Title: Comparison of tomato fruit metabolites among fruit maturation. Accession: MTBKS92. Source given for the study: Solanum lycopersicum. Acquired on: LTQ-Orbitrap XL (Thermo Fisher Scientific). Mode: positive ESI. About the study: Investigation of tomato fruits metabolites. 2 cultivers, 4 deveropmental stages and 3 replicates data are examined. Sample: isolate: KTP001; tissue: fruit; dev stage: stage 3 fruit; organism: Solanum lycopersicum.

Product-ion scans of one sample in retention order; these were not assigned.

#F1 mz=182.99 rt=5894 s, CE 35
top [over 70%]: 141.74
low [up to 10%]: 122.92 182.82

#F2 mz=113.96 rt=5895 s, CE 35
top [over 70%]: 113.74
mid [10 to 30%]: 93.28
low [up to 10%]: 85.89 102.27 105.02

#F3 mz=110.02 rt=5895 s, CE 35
top [over 70%]: 89.37
mid [10 to 30%]: 98.30
low [up to 10%]: 109.77

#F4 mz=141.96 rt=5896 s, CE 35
top [over 70%]: 141.77
mid [10 to 30%]: 97.80
low [up to 10%]: 113.81 121.51 123.98

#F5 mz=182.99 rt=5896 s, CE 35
top [over 70%]: 141.79

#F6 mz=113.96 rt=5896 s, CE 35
top [over 70%]: 113.73
mid [10 to 30%]: 93.30
low [up to 10%]: 85.94 95.89 102.26

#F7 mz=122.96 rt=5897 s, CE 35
top [over 70%]: 122.82
mid [10 to 30%]: 113.76
low [up to 10%]: 80.88 81.87 94.89 101.85

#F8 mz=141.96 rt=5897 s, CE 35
top [over 70%]: 141.77
mid [10 to 30%]: 97.80
low [up to 10%]: 113.87 121.48 123.91

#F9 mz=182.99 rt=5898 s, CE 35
top [over 70%]: 141.80
low [up to 10%]: 182.80

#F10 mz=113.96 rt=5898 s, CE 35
top [over 70%]: 113.75
mid [10 to 30%]: 93.28
low [up to 10%]: 85.94 95.96 102.22 104.69

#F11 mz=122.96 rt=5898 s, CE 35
top [over 70%]: 122.80
mid [10 to 30%]: 113.77
low [up to 10%]: 94.84

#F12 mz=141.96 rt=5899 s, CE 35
top [over 70%]: 141.81
mid [10 to 30%]: 97.80
low [up to 10%]: 113.92 121.51 123.92
